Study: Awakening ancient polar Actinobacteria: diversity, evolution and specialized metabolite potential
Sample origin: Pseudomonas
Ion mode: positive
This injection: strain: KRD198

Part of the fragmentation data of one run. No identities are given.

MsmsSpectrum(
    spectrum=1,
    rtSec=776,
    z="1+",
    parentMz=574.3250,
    mass_to_charge=[448.2928, 446.2774, 538.3035, 449.2960, 447.2809, 539.3065, 403.2491, 233.1543, 284.0661, 274.1671, 368.2093, 385.2376, 293.2120, 389.7860],
    RelativeIntensity=[100, 67, 22, 21, 17, 7, 7, 4, 3, 3, 2, 2, 2, 2]
)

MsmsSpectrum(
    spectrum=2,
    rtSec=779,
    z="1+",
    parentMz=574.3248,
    mass_to_charge=[448.2930, 446.2773, 538.3038, 403.2489, 447.2829, 449.2972, 284.0666, 368.2095, 274.1672, 389.7733, 233.1543, 539.3052, 418.6739, 373.4433, 247.1322, 385.2376, 335.1664, 293.2123],
    RelativeIntensity=[100, 78, 30, 8, 7, 7, 6, 5, 5, 3, 3, 3, 3, 2, 2, 2, 2, 2]
)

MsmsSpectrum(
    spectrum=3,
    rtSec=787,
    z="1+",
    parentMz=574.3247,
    mass_to_charge=[448.2930, 446.2775, 538.3035, 447.2813, 449.2958, 539.3064, 403.2501, 284.0669, 233.1546, 368.2083, 389.8076, 247.1338, 404.2511, 205.0004, 526.2156, 274.1679, 458.3499, 211.9918, 505.5795, 522.4071, 447.1779, 470.9608, 189.8496],
    RelativeIntensity=[100, 89, 58, 27, 24, 17, 11, 10, 8, 5, 5, 4, 3, 3, 3, 3, 3, 3, 3, 2, 2, 2, 2]
)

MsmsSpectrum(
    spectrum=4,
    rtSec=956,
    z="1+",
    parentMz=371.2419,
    mass_to_charge=[329.1944, 330.1981, 284.0675, 335.1855, 257.2847, 371.2413],
    RelativeIntensity=[100, 15, 5, 3, 2, 2]
)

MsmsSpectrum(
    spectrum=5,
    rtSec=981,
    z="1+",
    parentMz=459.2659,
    mass_to_charge=[232.1128, 233.1163, 413.2601, 414.2631],
    RelativeIntensity=[100, 16, 16, 4]
)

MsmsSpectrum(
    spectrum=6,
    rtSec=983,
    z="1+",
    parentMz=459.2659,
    mass_to_charge=[232.1129, 233.1163, 413.2599, 414.2633],
    RelativeIntensity=[100, 19, 15, 4]
)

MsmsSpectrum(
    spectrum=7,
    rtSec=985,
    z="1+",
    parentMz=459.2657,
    mass_to_charge=[232.1128, 233.1162, 413.2598, 414.2639],
    RelativeIntensity=[100, 16, 13, 4]
)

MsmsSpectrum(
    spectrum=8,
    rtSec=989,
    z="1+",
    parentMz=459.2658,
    mass_to_charge=[232.1129, 233.1162, 413.2598, 284.0676, 414.2625, 389.7596, 418.7007, 389.7785, 143.8816],
    RelativeIntensity=[100, 16, 16, 5, 3, 3, 3, 2, 2]
)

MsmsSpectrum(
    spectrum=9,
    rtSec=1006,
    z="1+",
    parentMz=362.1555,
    mass_to_charge=[334.1599, 335.1631, 256.2647, 284.0663, 89.9457, 331.7196, 124.0555, 264.2704, 183.2154, 111.1099, 209.1928, 126.0578, 243.7382, 86.1000, 240.1439, 188.1478, 135.0329, 105.0859, 211.8828, 153.0673, 145.1598],
    RelativeIntensity=[100, 23, 10, 7, 4, 3, 2, 2, 2, 2, 2, 2, 2, 2, 2, 2, 2, 2, 2, 2, 2]
)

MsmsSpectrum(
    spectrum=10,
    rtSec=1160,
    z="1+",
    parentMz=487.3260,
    mass_to_charge=[445.2771, 446.2809, 284.0651, 389.7845, 373.4621, 472.6573, 418.6906, 257.3155, 138.1396, 160.9924, 391.9951, 220.1469, 423.9506, 278.0002, 351.2386, 223.9583, 222.0357, 151.8763, 360.8470, 250.0036, 169.8907, 415.3706],
    RelativeIntensity=[100, 22, 9, 6, 4, 4, 3, 3, 3, 3, 3, 3, 2, 2, 2, 2, 2, 2, 2, 2, 2, 2]
)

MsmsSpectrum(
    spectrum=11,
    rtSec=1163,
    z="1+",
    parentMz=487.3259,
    mass_to_charge=[445.2773, 446.2806, 284.0659, 389.7165, 472.6554, 389.7355, 373.4578, 371.6952, 415.4544, 364.2894, 389.6662, 448.6819, 287.1117, 436.3691, 354.9654, 192.9960, 146.9520],
    RelativeIntensity=[100, 25, 10, 4, 4, 4, 3, 3, 3, 3, 3, 3, 3, 3, 3, 2, 2]
)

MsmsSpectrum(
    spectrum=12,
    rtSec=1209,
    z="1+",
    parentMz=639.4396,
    mass_to_charge=[394.2751, 412.2859, 284.0668, 395.2779, 389.7554, 376.2640, 411.3159, 448.7112, 356.9998, 329.6630, 317.8819, 389.7100, 517.5823, 413.3713, 416.3842, 225.9052, 190.2091, 303.9852, 215.1476, 175.0870],
    RelativeIntensity=[100, 42, 21, 21, 14, 10, 7, 7, 7, 7, 7, 7, 7, 6, 6, 6, 6, 6, 6, 5]
)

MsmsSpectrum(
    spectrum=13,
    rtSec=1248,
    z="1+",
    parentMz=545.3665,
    mass_to_charge=[503.3203, 504.3224, 284.0674, 389.7479, 448.7074, 418.6837, 329.6638, 249.9976, 389.7140, 373.4539, 335.1786, 472.6519, 221.7824, 389.7797, 257.9565, 499.9524, 378.9207, 389.2173, 323.3055, 283.9488, 479.2000, 432.7380, 225.2272, 194.2238, 519.6693],
    RelativeIntensity=[100, 26, 18, 17, 9, 8, 8, 7, 7, 7, 6, 6, 6, 6, 5, 5, 5, 5, 5, 5, 5, 5, 4, 4, 4]
)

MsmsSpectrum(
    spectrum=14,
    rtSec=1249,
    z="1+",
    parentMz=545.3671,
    mass_to_charge=[503.3202, 504.3237, 284.0669, 329.6762, 448.7268, 389.7651, 389.7910, 472.6870, 224.0109, 422.2961, 245.7354, 395.9952, 386.4014, 140.1759, 321.9430, 201.2154, 480.3253, 242.2464, 196.8164, 167.8686],
    RelativeIntensity=[100, 23, 15, 7, 7, 7, 6, 5, 4, 4, 4, 4, 4, 4, 4, 4, 4, 4, 4, 4]
)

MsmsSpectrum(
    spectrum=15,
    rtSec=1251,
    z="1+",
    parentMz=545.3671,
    mass_to_charge=[503.3202, 504.3237, 284.0666, 389.7422, 448.7121, 418.6791, 329.6638, 505.3298, 165.9781, 402.0054, 398.8512, 284.9579, 347.2865, 289.0551, 450.8596, 243.9192, 141.8192, 258.9653, 209.2389, 239.2359],
    RelativeIntensity=[100, 25, 14, 11, 7, 6, 6, 5, 4, 4, 4, 4, 4, 4, 4, 4, 4, 4, 4, 3]
)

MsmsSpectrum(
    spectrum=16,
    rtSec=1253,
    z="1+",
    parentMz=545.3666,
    mass_to_charge=[503.3204, 504.3245, 284.0663, 389.7226, 389.7805, 373.4427, 508.7788, 249.9878, 226.7610, 305.1087, 207.1277, 531.7253, 287.7419, 329.9943, 225.9314, 282.9806, 259.8882, 273.8495, 457.4010, 273.8409],
    RelativeIntensity=[100, 25, 16, 12, 5, 5, 5, 4, 4, 4, 4, 4, 4, 4, 4, 3, 3, 3, 3, 3]
)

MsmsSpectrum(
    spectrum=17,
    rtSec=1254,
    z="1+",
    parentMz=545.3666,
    mass_to_charge=[503.3201, 504.3232, 284.0664, 329.6844, 389.7390, 418.6548, 389.6976, 143.8654, 249.9806, 448.7310, 172.8652, 448.1250, 193.9064, 389.7788, 390.0656, 399.8160, 199.9418, 322.1919, 161.8231, 213.9634, 190.1351, 448.9408, 387.7569],
    RelativeIntensity=[100, 24, 14, 6, 6, 6, 5, 5, 4, 4, 4, 4, 4, 4, 4, 4, 4, 4, 4, 4, 4, 3, 3]
)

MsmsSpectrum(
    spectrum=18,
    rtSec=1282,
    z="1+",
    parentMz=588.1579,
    mass_to_charge=[467.0847, 284.0670, 389.7437, 329.6594, 448.7067, 564.9863, 216.2113, 343.6942, 165.9805, 202.1585, 196.1089, 257.3021, 498.2441, 540.2399, 210.0776, 347.8201, 418.6913, 456.3478, 293.9434, 181.1806],
    RelativeIntensity=[100, 22, 16, 7, 6, 6, 6, 6, 6, 6, 5, 5, 5, 5, 5, 5, 5, 5, 5, 4]
)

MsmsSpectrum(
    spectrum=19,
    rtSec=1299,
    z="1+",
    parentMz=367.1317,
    mass_to_charge=[247.0738, 248.0769, 284.0666, 329.6686, 250.0052, 231.8746, 196.2097, 265.8348],
    RelativeIntensity=[100, 10, 8, 3, 3, 2, 2, 2]
)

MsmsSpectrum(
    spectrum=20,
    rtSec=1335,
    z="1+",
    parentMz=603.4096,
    mass_to_charge=[561.3608, 562.3640, 284.0657, 389.7616, 329.7274, 448.7919, 389.7402, 249.1912, 373.4294, 335.1548, 257.1978, 276.2744, 320.9074, 372.9059, 455.8253, 311.6903, 371.0528, 210.9472, 258.9300, 482.5808, 280.3330, 418.0147],
    RelativeIntensity=[100, 27, 21, 12, 9, 8, 7, 7, 7, 7, 7, 6, 6, 6, 6, 6, 6, 6, 5, 5, 5, 5]
)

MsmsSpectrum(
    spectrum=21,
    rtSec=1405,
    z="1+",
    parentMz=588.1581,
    mass_to_charge=[467.0846, 284.0673, 389.7592, 207.7719, 373.4523, 482.3456, 350.0511, 389.7021, 537.7676, 489.3463, 475.3395, 337.1606, 174.9240, 432.0917, 252.7376, 259.7459, 438.9713],
    RelativeIntensity=[100, 21, 13, 8, 8, 7, 6, 6, 6, 6, 5, 5, 5, 5, 5, 5, 5]
)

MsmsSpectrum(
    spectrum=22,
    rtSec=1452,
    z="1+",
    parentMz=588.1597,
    mass_to_charge=[467.0846, 284.0666, 389.7711, 373.4197, 448.6949, 389.8152, 207.7545, 368.7386, 468.0876, 257.2476, 537.7218, 355.6961, 329.6554, 339.7860, 229.1938, 254.3207, 165.9650, 194.8902, 371.8676, 417.7580, 259.2472, 498.4030, 329.9328, 359.4291, 404.0151],
    RelativeIntensity=[100, 19, 16, 9, 8, 8, 7, 7, 7, 7, 7, 6, 6, 6, 6, 6, 6, 6, 6, 5, 5, 5, 5, 5, 5]
)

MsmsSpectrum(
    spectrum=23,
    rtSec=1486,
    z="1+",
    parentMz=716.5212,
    mass_to_charge=[575.5046, 284.0674, 646.1472, 389.7286, 329.6647, 651.3015, 277.6942, 373.4588, 219.0630, 472.6577, 300.2094, 442.3897, 257.3036, 345.0146, 335.1825, 421.0529, 468.8532, 415.8205, 230.2214, 524.8553, 695.6882, 321.1552, 320.9853, 677.4304, 297.3625, 273.8831, 296.3294],
    RelativeIntensity=[100, 13, 9, 7, 7, 4, 4, 4, 4, 4, 4, 3, 3, 3, 3, 3, 3, 3, 3, 3, 3, 3, 3, 3, 3, 3, 3]
)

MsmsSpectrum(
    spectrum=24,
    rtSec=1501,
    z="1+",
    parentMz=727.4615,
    mass_to_charge=[641.3518, 642.3567, 284.0667, 463.2533, 389.7536, 646.1238, 287.1472, 375.2012, 601.3195, 389.7254, 249.9929, 418.6713, 618.3698, 204.8568, 448.6962, 724.9247, 596.8187, 435.2199, 340.6593, 270.8280, 541.4626, 534.0024, 482.4453, 554.8220, 366.2308, 649.0351, 202.2340, 632.8584],
    RelativeIntensity=[100, 35, 19, 15, 14, 14, 11, 10, 10, 9, 8, 6, 6, 6, 6, 6, 6, 6, 6, 5, 5, 5, 5, 5, 5, 5, 5, 5]
)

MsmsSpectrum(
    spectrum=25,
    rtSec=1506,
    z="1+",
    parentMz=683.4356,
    mass_to_charge=[597.3256, 598.3290, 284.0671, 557.2935, 419.2256, 389.7831, 646.1465, 331.1735, 329.6680, 448.7137, 438.7122, 571.1437, 203.1665, 591.8492, 242.9789, 278.1410, 612.1870, 308.9918, 293.2653, 249.9837, 373.4374, 630.9247, 457.4463, 188.0970, 201.1635, 391.7919, 221.7467, 676.9579],
    RelativeIntensity=[100, 24, 16, 15, 12, 11, 9, 7, 7, 6, 5, 4, 4, 4, 4, 4, 4, 4, 4, 4, 4, 4, 4, 4, 4, 4, 4, 4]
)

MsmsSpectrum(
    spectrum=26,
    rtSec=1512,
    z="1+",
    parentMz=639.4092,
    mass_to_charge=[553.2998, 554.3032, 513.2668, 284.0667, 389.7658, 375.2004, 287.1465, 418.6744, 448.7366, 373.4471, 567.3175, 257.3055, 584.3074, 329.6784, 617.3455, 375.6820, 207.2496, 389.8528, 275.9530, 355.1388, 251.3176, 389.6643, 531.8998, 258.0713, 193.9211, 276.8773, 260.0439, 282.8717],
    RelativeIntensity=[100, 26, 18, 16, 14, 12, 8, 8, 7, 6, 6, 6, 5, 5, 5, 5, 5, 5, 5, 5, 5, 5, 4, 4, 4, 4, 4, 4]
)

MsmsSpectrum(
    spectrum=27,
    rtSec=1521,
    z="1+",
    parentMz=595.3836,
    mass_to_charge=[509.2733, 469.2420, 510.2765, 284.0676, 470.2466, 331.1729, 347.1679, 389.7338, 389.7812, 329.6676, 335.1730, 418.6780, 448.7113, 312.0600, 585.2552, 522.5339, 531.7313, 512.6698, 384.9069, 371.0587, 338.7545, 385.0193, 385.0302, 536.0554],
    RelativeIntensity=[100, 34, 28, 18, 9, 9, 8, 8, 7, 7, 7, 7, 6, 5, 5, 5, 5, 5, 5, 5, 5, 4, 4, 4]
)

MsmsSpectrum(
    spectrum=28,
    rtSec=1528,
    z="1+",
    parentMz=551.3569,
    mass_to_charge=[465.2470, 425.2150, 466.2496, 284.0670, 287.1475, 199.0946, 426.2188, 389.7598, 303.1433, 472.6717, 448.6839, 472.9618, 537.7970, 178.1931, 144.1214, 395.4561, 434.8237, 348.0236, 527.1057, 213.2460, 487.4744, 147.1255, 181.9106, 215.0902, 187.1879],
    RelativeIntensity=[100, 43, 21, 18, 17, 17, 11, 10, 9, 8, 8, 7, 7, 6, 6, 6, 5, 5, 5, 5, 5, 5, 5, 5, 5]
)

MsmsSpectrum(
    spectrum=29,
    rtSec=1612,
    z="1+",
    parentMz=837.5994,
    mass_to_charge=[716.5237, 284.0670, 645.9992, 389.7353, 717.5282, 575.5033, 418.6544, 788.9250, 809.5509, 525.0263, 715.9176, 249.9810, 335.1523, 806.1788, 441.2175, 305.0210, 741.1904, 793.7104, 760.0524, 392.6755, 389.8540, 648.4682, 279.1917, 593.2767, 642.6383, 648.5063],
    RelativeIntensity=[100, 19, 15, 12, 10, 9, 7, 7, 7, 6, 6, 6, 6, 5, 5, 5, 5, 5, 5, 5, 5, 5, 5, 5, 5, 5]
)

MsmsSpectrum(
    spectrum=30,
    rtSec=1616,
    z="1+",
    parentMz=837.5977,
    mass_to_charge=[716.5235, 284.0664, 645.9521, 389.7484, 389.7596, 809.5457, 418.6553, 732.0337, 249.9824, 761.0456, 761.0244, 586.0274, 321.9066, 233.0634, 301.9870, 509.3308, 698.4433, 253.0727, 704.5817, 777.1963, 365.1469, 241.9169, 348.0340, 389.7827],
    RelativeIntensity=[100, 21, 12, 10, 9, 9, 8, 7, 6, 6, 6, 6, 6, 6, 6, 6, 5, 5, 5, 5, 5, 5, 5, 4]
)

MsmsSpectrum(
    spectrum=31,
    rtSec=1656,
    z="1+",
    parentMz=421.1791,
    mass_to_charge=[277.1597, 133.0655, 284.0665, 131.0502, 299.1411, 278.1637, 389.7553, 389.7722, 225.2570, 418.6837, 389.8203, 125.9060, 328.9309, 415.7048, 177.0329, 389.7352, 133.8372, 359.4087],
    RelativeIntensity=[100, 30, 17, 16, 14, 13, 9, 8, 6, 6, 6, 5, 5, 5, 5, 5, 5, 5]
)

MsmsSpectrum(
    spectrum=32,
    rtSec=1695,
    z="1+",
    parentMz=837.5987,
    mass_to_charge=[716.5228, 284.0666, 575.5071, 646.1718, 389.7836, 389.7569, 448.7343, 814.6716, 277.8950, 472.6754, 329.6817, 518.2678, 335.1946, 804.7985, 680.8119, 428.9824, 389.8564, 547.9247, 833.1046, 778.1279, 363.0638, 587.8870, 566.8896, 518.7397, 568.1448, 383.7680, 230.0285, 578.8572],
    RelativeIntensity=[100, 27, 21, 21, 15, 12, 10, 9, 9, 9, 8, 8, 8, 7, 7, 7, 7, 7, 7, 7, 7, 7, 7, 7, 7, 6, 6, 6]
)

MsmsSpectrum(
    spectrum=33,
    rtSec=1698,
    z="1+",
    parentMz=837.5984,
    mass_to_charge=[716.5239, 284.0666, 646.1699, 575.5045, 389.8069, 389.7721, 574.4484, 329.6763, 418.7166, 641.1258, 412.7252, 800.5693, 365.7903, 643.5123, 552.0450, 382.1008, 562.2878, 300.3258, 692.7192, 625.2977, 294.0768, 327.1402, 466.8784, 256.9035],
    RelativeIntensity=[100, 18, 17, 15, 8, 7, 7, 7, 6, 6, 6, 6, 6, 5, 5, 5, 5, 5, 5, 5, 5, 5, 5, 4]
)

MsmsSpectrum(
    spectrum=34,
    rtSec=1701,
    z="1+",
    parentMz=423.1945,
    mass_to_charge=[279.1751, 133.0654, 301.1574, 280.1783, 284.0677, 389.7718, 300.1452, 329.6872, 319.1673, 207.7577, 134.0685, 302.1593, 278.9279, 359.2094, 165.9799, 377.4198, 415.1488, 420.9535, 125.9109, 287.3373, 249.9985, 342.1433, 183.7840, 250.0129],
    RelativeIntensity=[100, 51, 22, 14, 9, 7, 6, 4, 4, 3, 3, 3, 3, 3, 3, 3, 3, 3, 2, 2, 2, 2, 2, 2]
)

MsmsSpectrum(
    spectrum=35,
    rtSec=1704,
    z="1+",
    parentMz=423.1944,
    mass_to_charge=[279.1753, 133.0655, 301.1577, 280.1788, 284.0666, 319.1672, 389.7697, 300.1447, 134.0690, 302.1599],
    RelativeIntensity=[100, 51, 21, 12, 4, 4, 4, 3, 2, 2]
)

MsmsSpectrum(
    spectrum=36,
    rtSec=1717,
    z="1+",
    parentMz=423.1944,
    mass_to_charge=[279.1751, 133.0654, 301.1574, 280.1785, 365.1948, 284.0672, 302.1604, 319.1677, 389.7711, 389.8459, 327.7986, 134.0690, 125.9148, 389.8137, 197.0221, 279.7603, 207.8210, 264.2006, 123.1208, 283.1348, 340.0876, 144.0890],
    RelativeIntensity=[100, 59, 26, 20, 18, 9, 5, 5, 5, 4, 3, 3, 3, 3, 3, 3, 3, 3, 2, 2, 2, 2]
)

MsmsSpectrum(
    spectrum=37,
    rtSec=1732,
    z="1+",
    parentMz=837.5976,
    mass_to_charge=[716.5236, 389.7791, 284.0669, 646.0997, 575.5066, 830.5995, 418.6853, 809.5673, 448.6751, 389.8214, 588.6495, 819.3918, 373.8109, 609.3986, 648.5363, 630.2557, 317.1953, 298.8031, 511.7327, 427.3926, 408.2295, 267.9563],
    RelativeIntensity=[100, 20, 20, 14, 10, 10, 8, 8, 7, 7, 7, 7, 7, 7, 6, 6, 6, 6, 6, 6, 5, 5]
)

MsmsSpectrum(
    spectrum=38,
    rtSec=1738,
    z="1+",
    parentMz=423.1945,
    mass_to_charge=[301.1572, 279.1751, 319.1679, 302.1606, 342.1838, 284.0675, 173.0971, 280.1783],
    RelativeIntensity=[100, 36, 11, 10, 4, 4, 4, 3]
)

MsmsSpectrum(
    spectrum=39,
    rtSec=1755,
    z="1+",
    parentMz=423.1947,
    mass_to_charge=[301.1573, 279.1750, 302.1612, 284.0669, 319.1687, 389.7963, 342.1845, 389.7372, 373.4327, 285.8435, 398.7049, 148.0507, 255.1171, 348.2030, 401.6505, 109.0927, 280.9087, 280.1662, 238.1297],
    RelativeIntensity=[100, 26, 12, 11, 9, 7, 6, 5, 5, 4, 4, 4, 3, 3, 3, 3, 3, 3, 3]
)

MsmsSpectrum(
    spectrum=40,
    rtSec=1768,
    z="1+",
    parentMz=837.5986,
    mass_to_charge=[716.5234, 284.0675, 646.0664, 389.7743, 575.5039, 448.6591, 472.6734, 418.7001, 240.9909, 606.9972, 617.3486, 519.5026, 627.0764, 257.0475, 306.3332, 745.1028, 573.5225, 720.8583, 332.1603, 241.1395, 240.1280, 253.0062, 237.9355, 233.1115, 267.2146],
    RelativeIntensity=[100, 20, 17, 16, 13, 10, 10, 7, 7, 6, 6, 6, 6, 6, 5, 5, 5, 5, 5, 5, 5, 5, 5, 5, 5]
)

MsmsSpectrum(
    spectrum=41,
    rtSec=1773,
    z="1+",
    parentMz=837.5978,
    mass_to_charge=[716.5237, 284.0669, 575.5083, 389.7836, 646.0453, 389.7545, 418.6663, 469.4019, 614.4586, 521.5583, 721.5692, 783.0865, 583.9097, 235.0071, 580.0061, 373.4362, 617.3080, 760.7823, 365.2751, 334.8967, 571.3293],
    RelativeIntensity=[100, 24, 13, 12, 12, 10, 8, 7, 7, 7, 7, 7, 6, 6, 6, 6, 6, 6, 6, 6, 6]
)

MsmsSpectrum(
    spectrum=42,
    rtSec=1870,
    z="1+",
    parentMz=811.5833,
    mass_to_charge=[690.5079, 549.4886, 284.0666, 646.0853, 389.7427, 472.7147, 418.7322, 781.4915, 752.8943, 573.9169, 422.2109, 527.3635, 698.3846, 558.0483, 545.9938, 340.0362, 716.0717, 422.4130, 753.3978, 429.8188, 235.0752, 283.2349, 389.8434, 480.3719, 245.8435, 293.2248, 252.1351, 573.6885],
    RelativeIntensity=[100, 19, 17, 13, 12, 9, 8, 6, 6, 6, 6, 6, 6, 6, 5, 5, 5, 5, 5, 5, 5, 5, 5, 5, 5, 5, 5, 4]
)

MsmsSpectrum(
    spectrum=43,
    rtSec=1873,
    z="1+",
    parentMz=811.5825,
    mass_to_charge=[690.5078, 284.0668, 549.4890, 646.1092, 448.6850, 418.7077, 389.8030, 389.7416, 329.6527, 647.4673, 781.4402, 247.8433, 570.1152, 389.7633, 257.9373, 617.3737, 589.0635, 254.8663, 539.8380, 628.5248, 744.7930],
    RelativeIntensity=[100, 19, 17, 13, 10, 9, 8, 8, 6, 6, 6, 6, 5, 5, 5, 5, 5, 5, 4, 4, 4]
)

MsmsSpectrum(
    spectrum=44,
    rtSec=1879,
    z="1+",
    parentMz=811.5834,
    mass_to_charge=[690.5075, 284.0664, 549.4893, 646.0865, 389.7737, 527.3738, 359.7365, 418.7048, 809.5820, 556.5531, 537.7990, 389.8028, 599.6251, 523.8480, 347.9583, 638.1528, 305.2375, 300.8536, 384.3304, 420.3989, 325.3484, 458.5583, 212.1585],
    RelativeIntensity=[100, 20, 20, 13, 13, 7, 7, 7, 7, 6, 6, 6, 5, 5, 5, 5, 5, 5, 5, 5, 5, 4, 4]
)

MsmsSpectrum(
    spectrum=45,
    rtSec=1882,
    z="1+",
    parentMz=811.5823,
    mass_to_charge=[690.5079, 284.0663, 389.7945, 549.4872, 646.1176, 448.6916, 472.6934, 418.7220, 809.5777, 257.2859, 617.3868, 592.6648, 517.5631, 279.2905, 337.3884, 328.0960, 740.3699, 251.1973],
    RelativeIntensity=[100, 20, 17, 14, 11, 11, 9, 8, 7, 6, 6, 5, 5, 5, 5, 5, 5, 4]
)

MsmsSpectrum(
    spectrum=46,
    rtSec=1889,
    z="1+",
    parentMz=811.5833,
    mass_to_charge=[690.5076, 284.0662, 549.4875, 389.7586, 646.0875, 418.6906, 389.7915, 577.0830, 754.2990, 614.0740, 616.1225, 344.8292, 250.0043, 262.1761, 780.7261, 515.1331, 242.2585, 780.6546, 488.5804, 733.7983],
    RelativeIntensity=[100, 21, 21, 12, 11, 9, 8, 7, 6, 6, 6, 6, 6, 6, 6, 5, 5, 5, 5, 5]
)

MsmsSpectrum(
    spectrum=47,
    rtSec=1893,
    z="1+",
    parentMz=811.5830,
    mass_to_charge=[690.5074, 284.0668, 549.4888, 646.0681, 389.7648, 583.8868, 389.7274, 526.2325, 448.6582, 617.4242, 547.9039, 809.5820, 397.8547, 549.6593, 661.2598, 287.8019, 676.6474, 589.7648, 737.6896, 238.9762, 700.0342, 266.2870, 273.0621, 545.3330, 545.3200, 340.2169, 239.0925],
    RelativeIntensity=[100, 21, 18, 14, 13, 12, 8, 7, 7, 7, 6, 6, 5, 5, 5, 5, 5, 5, 5, 5, 4, 4, 4, 4, 4, 4, 4]
)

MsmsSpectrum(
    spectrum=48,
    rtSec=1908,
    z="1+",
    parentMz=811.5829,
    mass_to_charge=[690.5077, 284.0664, 389.7546, 549.4872, 646.0594, 809.5830, 418.7230, 546.9843, 214.1806, 747.0625, 472.6969, 626.8744, 687.8954, 611.7087, 614.5648, 539.3628, 634.7833, 752.9474, 676.3098, 337.7592, 496.5982, 251.7848, 360.1424, 348.6597, 522.1136],
    RelativeIntensity=[100, 22, 18, 17, 14, 12, 11, 8, 8, 7, 7, 7, 7, 7, 7, 6, 6, 6, 6, 6, 6, 6, 6, 5, 5]
)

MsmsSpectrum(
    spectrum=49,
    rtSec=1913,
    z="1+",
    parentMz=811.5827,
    mass_to_charge=[690.5078, 284.0672, 646.0878, 549.4890, 389.7758, 472.6586, 373.4527, 527.3693, 809.5873, 418.6861, 537.7761, 770.8200, 532.9107, 455.0593, 531.2334, 617.3450, 321.1157, 383.9770],
    RelativeIntensity=[100, 20, 18, 17, 15, 10, 9, 9, 8, 8, 8, 6, 6, 6, 6, 6, 5, 5]
)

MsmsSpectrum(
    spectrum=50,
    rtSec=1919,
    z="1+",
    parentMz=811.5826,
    mass_to_charge=[690.5084, 284.0662, 549.4859, 389.7762, 448.6925, 527.3729, 646.1147, 250.0132, 664.9673, 759.4207, 329.6502, 771.5658, 418.7118, 655.4716, 772.4720, 454.7415, 228.7398, 621.4328, 386.7887, 734.4139, 489.4334, 335.1776, 559.2174, 310.7136, 450.6807, 645.2528, 267.8883, 549.8662],
    RelativeIntensity=[100, 20, 14, 12, 12, 10, 10, 9, 8, 8, 8, 7, 7, 7, 7, 7, 7, 7, 7, 6, 6, 6, 6, 6, 6, 6, 6, 5]
)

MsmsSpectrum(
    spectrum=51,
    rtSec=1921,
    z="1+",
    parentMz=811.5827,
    mass_to_charge=[690.5075, 549.4888, 284.0668, 389.7687, 646.0752, 527.3731, 809.5608, 418.6993, 537.7975, 625.5126, 780.0405, 764.7196, 472.6703, 248.2370, 253.0272, 516.2643, 310.7826, 649.0886],
    RelativeIntensity=[100, 23, 23, 14, 12, 9, 7, 7, 7, 7, 7, 7, 6, 6, 5, 5, 5, 5]
)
